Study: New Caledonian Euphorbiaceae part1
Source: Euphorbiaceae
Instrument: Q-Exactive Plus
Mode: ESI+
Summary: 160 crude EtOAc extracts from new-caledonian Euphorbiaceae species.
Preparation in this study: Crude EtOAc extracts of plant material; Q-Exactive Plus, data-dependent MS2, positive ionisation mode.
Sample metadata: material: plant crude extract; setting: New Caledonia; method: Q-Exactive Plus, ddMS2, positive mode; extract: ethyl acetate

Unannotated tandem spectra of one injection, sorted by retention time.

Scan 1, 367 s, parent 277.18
```
67.055,31
69.070,26
79.055,37
81.070,50
93.070,79
95.086,30
107.086,49
121.101,29
135.117,26
137.060,100
```

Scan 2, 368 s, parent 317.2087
```
60.045,4
67.055,4
81.070,5
147.044,6
182.021,5
197.044,100
198.048,7
200.031,3
302.041,12
317.210,15
```

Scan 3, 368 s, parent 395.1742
```
57.070,2
96.081,2
98.097,100
99.100,3
174.990,2
182.154,16
189.005,4
311.117,49
312.120,5
395.175,2
```

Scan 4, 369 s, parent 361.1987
```
69.071,3
81.070,4
93.070,4
95.086,4
105.070,3
121.101,3
149.012,3
193.205,3
321.225,4
361.197,100
```

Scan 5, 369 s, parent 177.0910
```
91.055,17
119.086,100
120.089,7
121.101,8
129.070,6
135.926,8
147.080,63
149.060,54
153.937,11
177.091,44
```

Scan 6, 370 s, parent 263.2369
```
67.055,66
69.070,23
81.070,100
83.086,25
95.086,98
109.101,57
121.101,28
123.117,27
245.226,26
263.236,32
```

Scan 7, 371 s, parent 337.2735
```
55.055,27
57.034,29
67.055,59
69.070,50
81.070,98
83.086,42
95.086,100
109.101,63
121.101,23
123.117,26
```

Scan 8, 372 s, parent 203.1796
```
81.070,19
95.086,53
105.070,22
107.086,33
109.101,37
119.086,19
133.101,23
147.117,44
161.132,19
203.179,100
```

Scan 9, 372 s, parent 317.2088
```
60.045,4
147.044,6
182.021,4
197.044,100
198.047,6
200.032,5
302.042,12
317.208,12
```

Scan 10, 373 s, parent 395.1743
```
81.070,3
95.086,3
96.081,3
98.097,100
99.100,4
182.154,14
189.005,4
191.001,3
311.117,54
312.120,6
```

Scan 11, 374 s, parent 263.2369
```
57.071,25
67.055,62
81.070,100
93.070,28
95.086,99
109.101,59
121.101,28
123.117,32
133.101,30
245.226,26
```

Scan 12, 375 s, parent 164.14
```
72.938,13
81.070,1
90.948,6
100.025,2
107.086,2
113.964,56
114.965,2
131.974,15
140.984,2
164.143,100
```

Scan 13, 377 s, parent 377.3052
```
55.055,27
67.055,23
71.086,100
81.070,33
83.086,24
97.101,39
99.081,48
125.096,27
165.127,49
261.221,36
```

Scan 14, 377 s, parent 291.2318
```
67.055,44
79.055,65
81.070,64
93.070,100
95.086,45
107.086,75
109.101,25
121.101,72
135.117,90
149.132,48
```

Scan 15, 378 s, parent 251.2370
```
57.034,39
57.071,35
67.055,37
69.070,25
71.086,32
81.070,59
83.086,18
95.086,100
109.101,46
169.158,51
```

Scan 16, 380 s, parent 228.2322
```
57.071,8
69.070,2
71.086,4
74.061,4
85.102,2
88.076,19
95.086,1
102.092,10
116.107,4
228.232,100
```

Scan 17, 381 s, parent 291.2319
```
67.055,37
79.055,53
81.070,62
93.070,100
95.086,49
107.086,72
109.101,29
121.101,64
135.117,78
149.132,46
```

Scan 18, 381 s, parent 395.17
```
98.097,100
174.990,6
182.154,16
187.026,4
189.006,12
191.000,5
199.025,5
201.042,5
311.117,61
312.119,6
```

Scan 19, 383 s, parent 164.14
```
72.938,14
81.070,2
90.948,6
100.025,2
107.086,2
113.964,51
115.943,2
131.974,16
140.984,2
164.143,100
```

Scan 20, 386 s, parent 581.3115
```
147.044,54
183.028,73
195.029,100
196.031,5
213.039,81
221.045,8
301.108,25
315.087,38
319.118,60
337.126,14
```

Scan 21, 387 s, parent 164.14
```
72.938,14
81.070,2
90.948,6
100.025,2
107.086,1
113.964,56
121.101,2
131.974,17
140.984,2
164.143,100
```

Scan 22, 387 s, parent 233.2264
```
67.055,65
79.055,21
81.070,64
93.070,41
95.086,61
107.086,31
109.101,25
121.101,100
135.117,87
149.132,26
```

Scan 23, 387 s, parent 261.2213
```
67.055,54
81.070,88
93.070,70
95.086,77
107.086,52
109.101,42
121.101,76
135.117,71
243.210,92
261.221,100
```

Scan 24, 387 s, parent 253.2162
```
57.071,59
67.055,29
69.070,45
71.050,89
71.086,36
81.070,55
83.086,39
95.086,78
109.101,46
225.221,100
```

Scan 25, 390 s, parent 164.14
```
72.938,13
81.070,2
90.948,6
100.024,2
107.086,2
113.964,52
131.974,14
140.984,3
147.117,2
164.143,100
```

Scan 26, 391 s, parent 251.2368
```
57.070,27
67.055,42
71.086,18
79.055,60
81.070,37
93.070,28
95.086,41
107.086,26
121.101,22
251.236,100
```

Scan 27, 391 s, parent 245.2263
```
81.070,49
95.086,59
105.070,45
119.085,69
121.101,44
133.101,86
147.117,68
161.132,79
175.148,48
245.226,100
```

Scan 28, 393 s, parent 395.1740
```
98.097,100
99.100,4
157.016,6
167.036,3
174.990,4
182.154,15
199.027,4
229.036,4
311.117,53
312.120,5
```

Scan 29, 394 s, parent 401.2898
```
57.071,100
67.055,26
71.086,80
81.070,42
83.086,31
85.102,54
95.086,61
109.101,30
283.263,50
329.157,28
```

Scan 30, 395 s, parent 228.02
```
109.101,5
116.985,8
131.000,8
148.974,12
156.979,5
158.995,58
174.990,100
177.005,8
205.000,9
223.011,5
```

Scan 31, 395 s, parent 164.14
```
67.055,1
72.938,17
81.071,2
90.948,7
107.086,2
113.964,63
114.967,1
131.974,19
140.984,5
164.143,100
```

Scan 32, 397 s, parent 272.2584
```
55.055,35
57.071,52
69.070,100
71.086,34
81.070,21
83.086,91
95.086,19
97.101,64
100.076,17
111.117,17
```

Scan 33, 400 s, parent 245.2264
```
81.070,47
95.086,62
105.070,39
119.086,65
121.101,47
133.101,81
147.117,62
161.132,63
175.148,45
245.226,100
```

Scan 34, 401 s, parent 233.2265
```
67.055,32
79.055,20
81.070,31
93.070,27
95.086,31
107.086,22
109.101,12
121.101,100
135.117,62
233.226,18
```

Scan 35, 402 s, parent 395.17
```
98.097,100
145.016,6
170.995,6
181.052,6
182.154,17
189.005,18
191.001,6
199.026,11
201.042,6
311.117,53
```

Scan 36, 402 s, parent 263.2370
```
67.055,59
81.070,95
93.070,35
95.086,100
109.101,63
119.086,34
121.101,38
133.101,36
245.226,42
263.237,33
```

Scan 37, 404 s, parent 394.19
```
98.097,100
131.000,18
157.016,15
167.036,49
170.995,14
181.052,13
182.154,19
195.031,27
213.042,31
311.117,60
```

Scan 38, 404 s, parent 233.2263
```
67.055,22
79.055,20
81.070,23
93.070,28
95.086,21
107.086,19
121.101,100
135.117,46
149.132,10
233.226,13
```

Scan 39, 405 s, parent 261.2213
```
67.055,55
81.070,75
93.070,50
95.086,82
107.086,46
121.101,93
131.085,43
135.117,66
243.211,100
261.221,92
```

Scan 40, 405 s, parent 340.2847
```
60.045,36
69.070,18
81.070,12
83.086,19
95.086,15
97.101,14
142.159,17
280.263,37
298.274,100
299.277,12
```

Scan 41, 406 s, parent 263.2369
```
67.055,62
81.070,93
93.070,18
95.086,100
109.101,64
121.101,22
123.117,28
133.101,22
245.226,25
263.237,29
```

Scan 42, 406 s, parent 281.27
```
55.055,32
57.071,31
67.055,48
69.070,73
81.070,90
83.086,65
95.086,100
97.101,50
109.101,66
123.117,30
```

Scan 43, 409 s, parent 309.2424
```
71.086,100
79.055,38
81.070,54
93.070,65
95.086,52
99.081,57
107.086,43
121.101,42
135.117,42
179.143,73
```

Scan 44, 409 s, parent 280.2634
```
55.055,18
57.071,19
67.055,75
69.070,42
81.070,100
83.086,37
95.086,94
97.102,27
109.101,48
123.117,23
```

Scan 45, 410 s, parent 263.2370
```
57.071,35
67.055,55
81.070,98
95.086,100
109.101,61
121.101,34
123.117,31
133.101,39
245.226,44
263.236,32
```

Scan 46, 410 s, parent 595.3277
```
63.932,7
197.044,100
198.048,6
314.041,4
329.065,71
330.069,7
399.138,4
511.271,6
529.283,11
531.297,5
```

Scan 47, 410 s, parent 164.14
```
72.938,20
90.948,9
113.964,75
114.965,2
115.943,2
131.974,21
133.954,2
135.104,2
164.143,100
```

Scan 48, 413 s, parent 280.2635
```
57.071,22
67.055,63
69.070,48
81.070,100
83.086,47
93.070,21
95.086,92
97.101,33
109.101,57
123.117,28
```

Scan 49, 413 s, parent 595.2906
```
197.044,8
314.040,7
329.065,100
330.069,11
355.082,3
435.143,19
436.148,2
453.153,5
529.281,3
```

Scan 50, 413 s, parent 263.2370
```
67.055,56
69.070,34
81.070,98
95.086,100
109.101,64
121.101,34
123.117,32
133.101,38
245.226,37
263.237,31
```

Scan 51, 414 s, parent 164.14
```
72.938,18
81.070,2
90.948,8
113.964,65
131.974,20
133.953,2
140.984,2
147.044,4
154.990,2
164.143,100
```

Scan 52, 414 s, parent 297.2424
```
57.071,10
69.070,20
81.070,11
83.086,10
95.086,11
97.065,100
113.060,47
121.101,11
125.060,42
251.237,11
```

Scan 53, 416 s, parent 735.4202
```
63.991,6
253.079,6
441.236,15
457.231,100
458.234,14
499.244,4
513.259,4
514.266,6
679.357,9
735.419,44
```

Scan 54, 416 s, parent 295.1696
```
155.086,45
183.117,52
197.096,50
197.133,72
207.117,70
209.096,52
211.112,66
225.127,74
267.174,66
295.170,100
```

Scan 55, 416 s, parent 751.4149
```
167.056,15
239.064,17
399.190,24
441.236,29
457.233,100
500.250,28
675.361,31
676.369,23
703.394,43
718.414,20
```

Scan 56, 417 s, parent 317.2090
```
56.966,5
60.045,6
95.086,2
147.044,9
182.021,7
197.045,100
198.048,7
200.031,2
302.042,11
317.210,12
```

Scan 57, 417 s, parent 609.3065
```
67.055,2
81.070,2
328.058,15
331.081,5
343.081,100
344.085,11
367.081,2
369.097,3
413.160,2
449.159,2
```

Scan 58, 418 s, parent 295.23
```
69.070,67
81.070,67
83.086,59
95.086,69
197.132,75
207.117,91
210.103,63
211.111,76
225.127,100
267.174,94
```

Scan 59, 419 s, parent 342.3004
```
57.071,6
71.086,5
81.070,2
85.102,4
86.060,100
87.044,13
87.064,2
95.086,4
104.071,25
```

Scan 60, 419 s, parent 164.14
```
72.938,19
81.070,2
90.948,8
107.086,2
113.964,74
114.966,2
115.943,2
131.974,23
140.984,2
164.143,100
```

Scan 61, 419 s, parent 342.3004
```
57.071,7
71.086,6
81.070,3
85.102,3
86.060,100
87.044,13
87.064,8
95.086,4
104.071,25
109.101,2
```

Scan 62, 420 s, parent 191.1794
```
69.070,21
83.086,14
93.070,17
95.086,60
107.086,31
109.101,31
121.101,65
135.117,58
149.132,14
191.179,100
```

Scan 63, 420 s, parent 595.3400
```
262.086,23
294.076,47
317.065,36
449.234,26
450.241,23
451.250,26
465.267,65
467.283,100
468.285,21
531.298,34
```

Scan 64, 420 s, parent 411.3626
```
81.070,42
95.086,87
107.086,56
109.101,49
121.101,55
149.133,61
163.148,100
177.164,42
189.164,49
203.179,43
```

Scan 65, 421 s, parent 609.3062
```
328.058,9
343.081,100
344.084,11
413.159,12
```

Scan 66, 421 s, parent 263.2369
```
67.055,65
69.070,24
81.070,100
83.086,22
93.070,26
95.086,97
109.101,54
121.101,23
123.117,27
133.101,20
```

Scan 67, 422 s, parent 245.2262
```
81.070,53
93.070,44
95.086,65
119.086,44
121.101,65
133.101,77
147.117,59
161.132,80
175.148,46
245.226,100
```

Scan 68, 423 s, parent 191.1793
```
69.070,24
83.086,16
93.070,20
95.086,68
107.086,37
109.101,33
121.101,72
135.117,64
149.132,17
191.179,100
```

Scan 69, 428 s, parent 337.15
```
156.996,24
159.011,31
171.011,51
176.985,60
179.016,25
181.031,24
185.027,36
187.006,32
191.001,100
205.017,25
```

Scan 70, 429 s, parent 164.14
```
72.938,18
90.948,8
107.086,2
113.964,67
114.965,1
123.044,3
131.974,21
133.953,2
140.984,3
164.143,100
```

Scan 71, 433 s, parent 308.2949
```
55.055,54
57.071,34
67.055,34
69.070,100
72.045,89
81.070,62
83.086,59
95.086,61
97.101,50
109.101,35
```

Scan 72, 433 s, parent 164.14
```
72.938,20
90.948,9
113.964,80
114.965,2
115.943,2
131.974,23
133.953,2
140.984,2
154.990,2
164.143,100
```

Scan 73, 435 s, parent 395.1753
```
57.071,4
63.893,5
69.070,3
81.070,4
95.086,3
98.097,100
99.100,4
182.154,17
311.117,54
312.120,5
```

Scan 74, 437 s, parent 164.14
```
72.938,24
90.948,10
99.948,2
113.964,88
115.943,2
131.974,25
133.953,2
140.984,2
154.990,2
164.143,100
```

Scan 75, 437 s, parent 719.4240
```
94.027,1
163.048,1
344.221,1
370.199,7
371.205,1
441.236,19
442.239,3
663.358,1
719.424,100
```

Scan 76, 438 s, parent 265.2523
```
55.055,39
57.071,34
69.070,100
81.070,62
83.086,96
95.086,71
97.101,82
109.101,43
121.101,40
135.117,45
```

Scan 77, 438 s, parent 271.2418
```
81.070,64
95.086,75
107.086,62
123.117,72
133.101,61
135.117,98
173.132,58
187.148,93
215.179,82
271.242,100
```

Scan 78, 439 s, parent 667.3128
```
459.218,7
460.223,7
461.233,11
473.234,6
533.257,7
593.272,5
607.291,100
608.295,26
635.285,5
667.312,36
```

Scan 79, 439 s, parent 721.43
```
94.027,4
163.048,4
370.198,11
371.201,10
372.204,1
441.236,20
442.239,34
443.241,8
664.376,1
721.423,100
```

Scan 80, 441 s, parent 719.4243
```
65.097,1
94.027,2
163.047,1
189.006,2
203.021,1
370.199,8
371.202,1
441.236,20
442.238,3
719.424,100
```

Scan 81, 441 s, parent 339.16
```
159.011,18
169.032,18
171.011,19
172.990,21
173.027,17
176.985,52
187.006,34
191.001,100
201.021,17
205.017,25
```

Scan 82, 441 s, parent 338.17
```
157.016,24
169.016,24
170.995,30
174.990,60
176.985,28
185.011,45
189.005,100
191.001,49
199.026,21
203.021,25
```

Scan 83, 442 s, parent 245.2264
```
81.070,53
95.086,59
105.070,40
119.086,57
121.101,49
133.101,81
147.117,67
161.132,66
175.148,53
245.226,100
```

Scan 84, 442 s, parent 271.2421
```
81.070,38
95.086,50
105.070,43
109.101,41
119.086,32
135.117,29
161.132,27
175.148,26
215.179,41
271.242,100
```

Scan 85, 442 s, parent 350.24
```
69.070,5
81.070,6
195.099,47
209.115,17
235.130,100
236.134,28
249.146,32
250.149,5
333.203,25
350.237,43
```

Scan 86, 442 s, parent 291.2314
```
67.055,26
79.055,30
81.070,39
93.070,100
95.086,30
107.086,46
119.086,20
121.101,29
149.132,22
163.148,36
```

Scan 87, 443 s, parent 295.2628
```
57.071,50
67.055,62
69.070,85
81.070,94
83.086,69
93.070,53
95.086,100
97.102,57
109.101,63
133.101,48
```

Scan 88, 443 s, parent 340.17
```
132.996,17
159.011,22
169.032,17
171.011,23
172.990,20
173.027,18
176.985,58
187.006,36
191.001,100
205.016,27
```

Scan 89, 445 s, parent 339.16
```
159.011,17
169.032,20
171.011,21
172.990,21
173.027,18
176.985,46
187.006,37
189.006,18
191.001,100
205.016,23
```

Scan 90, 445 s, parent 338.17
```
157.016,23
169.016,24
170.995,21
171.031,21
174.990,61
176.985,28
185.011,36
189.005,100
191.001,51
203.021,26
```

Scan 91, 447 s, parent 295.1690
```
57.071,63
67.055,90
69.070,97
81.070,100
83.086,60
95.086,99
109.102,77
188.120,98
225.127,75
295.170,87
```

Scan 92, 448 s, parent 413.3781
```
57.071,47
69.070,60
71.086,49
81.070,76
83.086,47
95.086,85
109.101,49
133.101,51
159.117,100
173.132,48
```

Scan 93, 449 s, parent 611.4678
```
67.055,71
81.070,100
93.070,68
95.086,97
107.086,58
109.101,49
119.086,59
121.101,51
133.101,54
147.117,51
```

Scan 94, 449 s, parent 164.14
```
72.938,20
90.948,9
113.964,77
115.943,2
131.974,23
133.953,2
154.990,2
164.143,100
```

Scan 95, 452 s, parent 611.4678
```
67.055,69
81.070,100
93.070,68
95.086,92
107.086,47
109.101,45
119.086,47
121.101,54
133.101,57
147.117,51
```

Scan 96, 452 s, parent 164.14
```
72.938,18
81.070,1
90.948,8
99.948,2
113.964,71
115.943,2
131.974,22
133.953,2
164.143,100
```

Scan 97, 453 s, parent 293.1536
```
180.093,40
195.117,100
207.116,26
209.096,38
223.111,82
235.112,79
247.148,39
250.135,57
265.158,50
293.153,36
```

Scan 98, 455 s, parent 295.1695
```
69.070,64
81.070,55
188.120,70
197.133,52
207.117,70
211.112,60
225.127,77
267.174,58
277.158,59
295.170,100
```

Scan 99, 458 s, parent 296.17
```
69.071,73
169.101,61
183.117,68
197.132,83
207.117,83
209.096,67
210.103,63
211.112,86
225.127,100
267.175,69
```

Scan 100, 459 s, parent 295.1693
```
69.071,50
183.116,59
197.096,49
197.132,59
207.117,63
211.111,69
225.127,77
267.174,64
277.159,53
295.169,100
```
